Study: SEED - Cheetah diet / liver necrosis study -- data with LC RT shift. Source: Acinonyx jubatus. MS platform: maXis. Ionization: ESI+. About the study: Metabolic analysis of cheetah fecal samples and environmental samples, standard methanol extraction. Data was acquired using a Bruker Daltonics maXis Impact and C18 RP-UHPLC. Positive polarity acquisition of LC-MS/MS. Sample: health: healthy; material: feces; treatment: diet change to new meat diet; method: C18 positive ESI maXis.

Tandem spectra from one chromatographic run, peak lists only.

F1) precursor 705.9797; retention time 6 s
644.0110 <1000> | 705.9842 <308> | 602.0266 <307> | 645.0173 <197> | 685.9746 <73> | 622.0267 <54>

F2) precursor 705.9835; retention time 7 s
644.0080 <1000> | 705.9839 <445> | 602.0235 <254> | 582.0228 <77> | 84.9601 <71> | 622.0339 <66> | 603.0319 <51> | 645.0408 <48> | 685.9774 <44> | 84.9133 <40>

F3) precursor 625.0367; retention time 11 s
622.0287 <1000> | 623.0316 <185> | 540.0060 <113> | 477.9892 <40> | 558.0174 <39> | 475.9947 <29> | 393.9701 <28> | 455.9872 <21>

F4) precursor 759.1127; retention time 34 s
622.0289 <1000> | 121.0653 <351> | 623.0326 <146> | 138.0914 <141> | 122.0685 <40> | 540.0060 <28> | 624.0321 <21>

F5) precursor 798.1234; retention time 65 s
177.1022 <1000> | 160.0762 <981> | 178.1068 <106> | 161.0796 <90> | 210.0493 <60> | 132.0811 <52> | 622.0282 <51> | 132.0452 <42> | 159.0284 <23>

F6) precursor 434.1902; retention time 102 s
434.1874 <1000> | 169.0973 <637> | 201.0697 <228> | 323.1595 <198> | 306.1322 <190> | 416.1738 <138> | 392.1826 <137> | 257.1947 <128> | 127.0897 <126> | 112.1123 <113>

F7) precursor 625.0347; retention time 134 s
622.0283 <1000> | 623.0317 <169> | 540.0060 <122> | 477.9894 <46> | 558.0169 <39> | 475.9944 <27> | 393.9711 <23> | 455.9871 <22>

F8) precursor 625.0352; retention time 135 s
622.0288 <1000> | 623.0325 <173> | 540.0064 <118> | 477.9899 <44> | 558.0176 <37> | 475.9924 <24> | 393.9715 <24>

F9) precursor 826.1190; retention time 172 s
622.0282 <1000> | 188.0707 <327> | 623.0338 <142> | 205.0979 <138> | 189.0739 <53> | 146.0603 <29> | 204.0880 <29> | 624.0333 <25>

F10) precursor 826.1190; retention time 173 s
622.0284 <1000> | 188.0706 <379> | 623.0325 <150> | 205.0973 <125> | 204.0873 <82> | 690.4008 <59> | 189.0745 <54> | 138.0556 <50> | 146.0605 <42> | 487.3248 <37>

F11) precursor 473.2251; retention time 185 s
223.0719 <1000> | 195.0765 <562> | 116.0713 <141> | 224.0737 <126> | 294.1444 <106> | 322.1385 <83> | 196.0794 <65> | 232.1443 <34> | 167.0828 <30> | 166.0506 <25>

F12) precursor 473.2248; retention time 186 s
223.0717 <1000> | 195.0767 <651> | 116.0712 <152> | 224.0739 <147> | 294.1459 <104> | 187.1089 <88> | 322.1402 <67> | 232.1438 <61> | 196.0794 <59> | 345.1305 <50>

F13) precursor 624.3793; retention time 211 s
622.0284 <1000> | 540.0053 <119> | 397.2079 <73> | 300.1551 <53> | 477.9891 <45> | 558.0156 <39> | 393.9694 <24> | 475.9948 <24> | 455.9862 <23>

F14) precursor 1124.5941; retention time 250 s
1124.5981 <1000> | 700.3279 <969> | 215.1385 <847> | 683.2969 <788> | 425.2779 <576> | 910.4645 <384> | 684.3035 <301> | 701.3303 <287> | 641.3531 <256> | 189.0866 <219>

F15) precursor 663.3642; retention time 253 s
415.2543 <1000> | 615.2445 <797> | 475.1725 <539> | 221.1302 <421> | 266.1505 <400> | 185.0918 <386> | 474.1661 <375> | 302.1500 <362> | 284.1608 <337> | 303.1367 <293>

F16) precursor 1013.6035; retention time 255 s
413.2778 <1000> | 801.4530 <705> | 1013.6050 <644> | 601.3340 <556> | 389.1812 <382> | 802.4493 <271> | 414.2798 <224> | 361.1883 <220> | 488.2535 <202> | 189.0860 <191>

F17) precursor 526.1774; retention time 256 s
503.1617 <1000> | 485.1507 <487> | 504.1657 <231> | 486.1509 <140> | 405.1924 <138> | 387.1837 <89> | 505.1628 <89> | 487.1557 <76> | 215.1436 <68> | 214.9568 <64>

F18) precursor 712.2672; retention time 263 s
712.2661 <1000> | 550.2156 <501> | 551.2181 <147> | 534.2493 <116> | 568.2253 <75> | 552.2145 <45> | 409.2348 <38> | 535.2526 <34> | 498.2270 <32> | 569.2244 <26>

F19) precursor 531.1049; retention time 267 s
148.0049 <1000> | 517.3627 <722> | 529.2568 <506> | 335.2353 <445> | 345.1682 <336> | 470.1792 <270> | 368.1513 <269> | 147.1121 <244> | 499.3501 <228> | 460.2523 <199>

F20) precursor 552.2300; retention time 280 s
552.2321 <1000> | 148.0044 <357> | 499.3551 <265> | 536.2628 <260> | 337.2528 <237> | 518.2565 <226> | 145.0971 <214> | 481.3399 <205> | 500.2394 <193> | 534.2089 <178>

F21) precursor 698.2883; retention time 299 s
698.2881 <1000> | 536.2344 <57> | 518.2308 <34> | 537.2437 <27> | 578.2496 <20> | 622.0291 <16> | 662.1765 <14> | 109.0270 <14> | 421.3414 <12> | 355.2597 <11>

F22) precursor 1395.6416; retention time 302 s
169.0502 <1000> | 289.0922 <518> | 439.3564 <453> | 229.0709 <404> | 109.0288 <369> | 421.3457 <349> | 457.3678 <318> | 163.0609 <191> | 440.3607 <139> | 127.0390 <124>

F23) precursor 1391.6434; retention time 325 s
169.0501 <1000> | 331.1028 <467> | 109.0296 <260> | 457.3701 <181> | 271.0833 <141> | 439.3547 <102> | 139.0414 <100> | 421.3384 <85> | 458.3700 <78> | 423.3674 <74>

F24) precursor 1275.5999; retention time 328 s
169.0497 <1000> | 331.1014 <683> | 109.0286 <364> | 439.3555 <161> | 421.3450 <156> | 271.0801 <135> | 211.0609 <119> | 457.3678 <85> | 170.0528 <79> | 141.0195 <74>

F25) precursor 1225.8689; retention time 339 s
373.2741 <1000> | 355.2643 <678> | 374.2786 <262> | 817.5836 <171> | 356.2668 <160> | 818.5842 <87> | 391.2852 <68> | 799.5759 <54> | 375.2810 <31> | 800.5735 <31>

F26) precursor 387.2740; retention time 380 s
387.2735 <1000> | 85.0288 <100> | 147.1189 <87> | 95.0871 <86> | 369.2839 <59> | 385.3129 <54>

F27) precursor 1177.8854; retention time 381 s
357.2798 <1000> | 358.2829 <413> | 375.2898 <275> | 785.5927 <211> | 786.5963 <118> | 339.2690 <99> | 376.2932 <73> | 359.2858 <53> | 767.5823 <44> | 787.5995 <32>

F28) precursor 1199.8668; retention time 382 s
415.2828 <1000> | 416.2864 <262> | 807.5756 <182> | 433.2934 <129> | 808.5779 <102> | 417.2893 <42> | 434.2970 <34> | 809.5809 <27>

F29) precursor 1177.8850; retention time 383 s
357.2797 <1000> | 358.2829 <302> | 375.2900 <192> | 785.5930 <143> | 786.5958 <78> | 339.2690 <71> | 376.2935 <51> | 359.2861 <37> | 767.5827 <29> | 393.3005 <22>

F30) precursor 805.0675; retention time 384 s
415.2823 <1000> | 357.2798 <234> | 413.2672 <229> | 416.2868 <182> | 433.2927 <134> | 358.2834 <60> | 414.2709 <57> | 608.4176 <35> | 434.2957 <27> | 608.9207 <27>

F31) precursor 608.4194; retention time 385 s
357.2797 <1000> | 431.2491 <372> | 449.2582 <351> | 358.2826 <179> | 467.2689 <135> | 447.2397 <123> | 432.2516 <119> | 429.2323 <108> | 165.0918 <96> | 450.2612 <76>

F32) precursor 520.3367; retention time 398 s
184.0738 <1000> | 104.1081 <243> | 520.3410 <162> | 185.0770 <63> | 125.0013 <55> | 502.3304 <47> | 258.1083 <38> | 86.0967 <33> | 337.2732 <29> | 504.3414 <27>

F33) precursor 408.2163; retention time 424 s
408.2155 <1000> | 406.2626 <78> | 405.2674 <62> | 158.9924 <39>

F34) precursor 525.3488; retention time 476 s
525.3491 <1000> | 117.0924 <33>

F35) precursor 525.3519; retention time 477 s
525.3533 <1000> | 389.2522 <45> | 133.9762 <32> | 447.2873 <25>

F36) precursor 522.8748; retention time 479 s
505.3370 <1000>

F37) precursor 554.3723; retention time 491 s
554.3726 <1000> | 515.3123 <45>

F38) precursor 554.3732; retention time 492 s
554.3723 <1000> | 389.2555 <19> | 331.2067 <18> | 117.0919 <16>

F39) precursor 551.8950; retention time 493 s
117.0919 <1000> | 391.2502 <959>

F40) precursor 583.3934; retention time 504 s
583.3936 <1000> | 447.2936 <18> | 563.3779 <15> | 558.0115 <14>

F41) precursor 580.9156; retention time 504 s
389.2540 <1000> | 447.2936 <990> | 117.0932 <980> | 448.3023 <850> | 80.9479 <810>

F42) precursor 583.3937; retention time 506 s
583.3942 <1000> | 558.0228 <45> | 447.2934 <17>

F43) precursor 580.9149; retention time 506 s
447.2926 <1000> | 558.0163 <701>

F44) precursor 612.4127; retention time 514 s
612.4148 <1000> | 554.4042 <39>

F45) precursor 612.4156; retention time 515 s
612.4138 <1000> | 389.2564 <26>

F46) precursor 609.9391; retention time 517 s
563.3777 <1000> | 184.8928 <921> | 331.2124 <843> | 505.3335 <824> | 255.1566 <814>

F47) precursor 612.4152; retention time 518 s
612.4131 <1000> | 389.2559 <15>

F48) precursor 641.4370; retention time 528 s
641.4362 <1000> | 391.3054 <53> | 121.0128 <32> | 171.0141 <22> | 505.3397 <22> | 122.0143 <21> | 153.0016 <19> | 447.2943 <18> | 284.8183 <15> | 136.9911 <14>

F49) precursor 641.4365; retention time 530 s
641.4359 <1000> | 137.0091 <76> | 121.0130 <23> | 391.3057 <19> | 505.3416 <19> | 313.1965 <17> | 153.0039 <15> | 392.3100 <15> | 171.0160 <14>

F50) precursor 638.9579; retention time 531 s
121.0133 <1000> | 153.0061 <961> | 391.3013 <941> | 389.2528 <864> | 171.0137 <857> | 155.0192 <610>

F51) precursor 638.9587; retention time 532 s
447.2974 <1000>

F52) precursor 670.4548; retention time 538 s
670.4565 <1000> | 137.0102 <101> | 352.7984 <72> | 644.5906 <64> | 153.0014 <63> | 167.0551 <62> | 149.0461 <50>

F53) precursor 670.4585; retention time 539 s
670.4587 <1000> | 391.3091 <26> | 389.2536 <26> | 121.0177 <23> | 447.2923 <20> | 137.0038 <19> | 653.6162 <18>

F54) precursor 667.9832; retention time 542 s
153.0038 <1000> | 391.3074 <806> | 175.1347 <606> | 497.2722 <600> | 498.2874 <600> | 353.8038 <588> | 155.0193 <497> | 352.8106 <474> | 121.0166 <469> | 137.0059 <469>

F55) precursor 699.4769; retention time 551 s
699.4800 <1000> | 389.2484 <26> | 171.0131 <22>

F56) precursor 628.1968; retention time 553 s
355.0710 <1000> | 299.0620 <502> | 223.0647 <401> | 356.0702 <274> | 285.0106 <265> | 281.0526 <251> | 266.9987 <220> | 359.0289 <214> | 357.0673 <212> | 225.0454 <185>

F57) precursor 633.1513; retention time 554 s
633.1516 <1000> | 356.0739 <114> | 226.0456 <65> | 301.0637 <65> | 358.0750 <61> | 361.0234 <60> | 355.0688 <59> | 373.1011 <57> | 225.0613 <53> | 357.0670 <52>

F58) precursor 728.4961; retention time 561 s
728.4964 <1000>

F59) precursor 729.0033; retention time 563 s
729.0002 <1000> | 446.7159 <47>

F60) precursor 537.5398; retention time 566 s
282.2808 <1000> | 283.2831 <222> | 281.2963 <220> | 299.3063 <199> | 495.3031 <159> | 184.8900 <97> | 256.2606 <77> | 496.3186 <56> | 497.2845 <47>

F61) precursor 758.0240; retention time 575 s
758.0233 <1000> | 284.8135 <73> | 186.1255 <71>

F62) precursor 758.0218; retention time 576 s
758.0241 <1000> | 190.9017 <106>

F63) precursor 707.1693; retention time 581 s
707.1696 <1000> | 357.0699 <70> | 223.0657 <68> | 355.0697 <63> | 356.0720 <45> | 431.0852 <37> | 73.0464 <30> | 285.0076 <26> | 361.0234 <26> | 299.0736 <21>

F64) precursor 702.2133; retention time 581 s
355.0701 <1000> | 356.0714 <430> | 299.0631 <378> | 223.0638 <351> | 359.0291 <296> | 429.0887 <260> | 371.1002 <230> | 281.0511 <229> | 341.0189 <215> | 357.0681 <148>

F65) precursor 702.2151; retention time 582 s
355.0699 <1000> | 223.0631 <571> | 299.0645 <515> | 359.0301 <495> | 341.0190 <382> | 371.0996 <348> | 285.0097 <316> | 429.0913 <313> | 356.0721 <258> | 281.0524 <203>

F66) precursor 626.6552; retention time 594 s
623.0332 <1000> | 624.0350 <670> | 541.0111 <123> | 625.0352 <76> | 542.0112 <65> | 476.9952 <51> | 622.0306 <50> | 456.9967 <43> | 190.9030 <42> | 478.9901 <40>

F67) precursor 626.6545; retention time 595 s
623.0328 <1000> | 624.0346 <812> | 541.0107 <171> | 625.0391 <94> | 394.9720 <68> | 542.0078 <66> | 190.9033 <60> | 456.9891 <53> | 331.9514 <47> | 559.0229 <45>

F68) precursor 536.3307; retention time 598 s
282.2794 <1000> | 365.1688 <838> | 309.1049 <821> | 253.0433 <413> | 499.2766 <265> | 281.2964 <219> | 421.2329 <136> | 366.1707 <133> | 299.3044 <132> | 310.1117 <131>

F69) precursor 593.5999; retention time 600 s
310.3120 <1000> | 327.3397 <305> | 309.3280 <194> | 311.3170 <163> | 593.6077 <41> | 328.3403 <40> | 312.3214 <31> | 282.2819 <29> | 433.2962 <23>

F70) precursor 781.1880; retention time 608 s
781.1901 <1000> | 356.0728 <188> | 355.0708 <163> | 357.0694 <141> | 299.0640 <105> | 358.0728 <69> | 373.0968 <65> | 371.0995 <65> | 372.1032 <64> | 225.0566 <63>

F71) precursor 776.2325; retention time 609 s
355.0705 <1000> | 356.0731 <415> | 371.1027 <373> | 223.0645 <338> | 359.0288 <318> | 299.0618 <286> | 429.0931 <229> | 341.0193 <228> | 357.0711 <199> | 285.0099 <180>

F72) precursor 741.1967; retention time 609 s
299.0626 <1000> | 281.0526 <719> | 359.0276 <508> | 167.0557 <295> | 239.0967 <290> | 415.0396 <289> | 300.0619 <275> | 149.0446 <262> | 341.0187 <249> | 147.0662 <202>

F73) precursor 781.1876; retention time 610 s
781.1888 <1000> | 355.0716 <158> | 356.0709 <154> | 357.0657 <148> | 223.0639 <109> | 285.0115 <96> | 359.0328 <78> | 299.0641 <75> | 360.0284 <69> | 358.0699 <63>

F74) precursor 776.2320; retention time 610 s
355.0701 <1000> | 359.0291 <340> | 371.1016 <298> | 356.0707 <290> | 299.0635 <262> | 223.0643 <232> | 429.0903 <231> | 357.0690 <228> | 285.0101 <196> | 281.0521 <148>

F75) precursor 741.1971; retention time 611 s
299.0622 <1000> | 281.0519 <543> | 149.0445 <373> | 415.0351 <358> | 225.0433 <331> | 359.0323 <316> | 300.0652 <308> | 355.0695 <281> | 221.0845 <278> | 239.0951 <254>

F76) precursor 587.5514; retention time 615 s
587.5493 <1000> | 558.0184 <102>

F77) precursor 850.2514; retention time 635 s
355.0709 <1000> | 356.0708 <364> | 371.1028 <362> | 299.0627 <284> | 429.0887 <225> | 359.0295 <224> | 223.0642 <198> | 281.0516 <164> | 285.0082 <141> | 372.1039 <134>

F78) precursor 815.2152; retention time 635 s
355.0712 <1000> | 299.0622 <493> | 239.0947 <353> | 281.0526 <298> | 356.0714 <267> | 285.0113 <236> | 221.0850 <235> | 149.0457 <224> | 167.0556 <166> | 359.0275 <164>

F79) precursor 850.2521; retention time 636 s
355.0721 <1000> | 371.1038 <409> | 356.0717 <377> | 299.0648 <295> | 429.0927 <245> | 359.0328 <214> | 223.0639 <213> | 357.0688 <206> | 372.1018 <160> | 341.0220 <140>

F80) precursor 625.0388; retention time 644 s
622.0294 <1000> | 623.0331 <173> | 540.0065 <124> | 477.9909 <43> | 558.0165 <38> | 393.9704 <28> | 475.9943 <25> | 455.9881 <21>

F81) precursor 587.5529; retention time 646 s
587.5501 <1000> | 558.0124 <537> | 586.0505 <248> | 455.9812 <101> | 117.9599 <72> | 559.0140 <65> | 476.0045 <51>

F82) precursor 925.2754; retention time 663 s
355.0700 <1000> | 922.0093 <489> | 371.1011 <417> | 356.0717 <301> | 429.0891 <274> | 359.0307 <237> | 299.0626 <207> | 357.0684 <190> | 445.1210 <185> | 223.0640 <161>

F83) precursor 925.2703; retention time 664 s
355.0699 <1000> | 922.0074 <493> | 371.1028 <461> | 429.0890 <381> | 356.0710 <367> | 359.0296 <353> | 299.0618 <297> | 357.0686 <225> | 372.1016 <196> | 285.0100 <181>

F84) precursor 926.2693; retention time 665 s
355.0701 <1000> | 359.0303 <375> | 371.1007 <373> | 356.0723 <312> | 429.0899 <270> | 299.0634 <234> | 223.0642 <212> | 341.0193 <182> | 357.0695 <147> | 445.1227 <127>

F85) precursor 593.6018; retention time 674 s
310.3117 <1000> | 327.3393 <173> | 311.3163 <169> | 309.3240 <121> | 593.6016 <98> | 308.2939 <91> | 433.2920 <82> | 115.9651 <78> | 117.9592 <45> | 180.9887 <45>

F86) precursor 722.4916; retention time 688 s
685.4352 <1000> | 551.3305 <510> | 607.3913 <495> | 495.2683 <451> | 663.4547 <354> | 686.4388 <248> | 664.4593 <220> | 552.3312 <211> | 608.3956 <156> | 496.2702 <143>

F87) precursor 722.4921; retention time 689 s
685.4356 <1000> | 551.3294 <627> | 495.2682 <523> | 607.3942 <485> | 663.4526 <442> | 686.4423 <329> | 608.3969 <233> | 664.4584 <167> | 552.3304 <162> | 496.2655 <125>

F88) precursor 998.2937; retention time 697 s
355.0717 <1000> | 371.1037 <599> | 429.0887 <519> | 356.0729 <466> | 357.0680 <327> | 359.0303 <265> | 299.0621 <264> | 372.1035 <225> | 341.0166 <215> | 285.0100 <210>

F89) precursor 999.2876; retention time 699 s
355.0699 <1000> | 371.1019 <535> | 359.0316 <309> | 429.0888 <303> | 356.0711 <298> | 357.0725 <288> | 372.1031 <245> | 445.1218 <211> | 299.0619 <206> | 360.0314 <151>

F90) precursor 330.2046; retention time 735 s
165.1129 <1000> | 124.0874 <649> | 207.1225 <219> | 148.0862 <207> | 218.8720 <143> | 166.0957 <140> | 230.1426 <112> | 217.8832 <93> | 200.8563 <85> | 189.1118 <78>
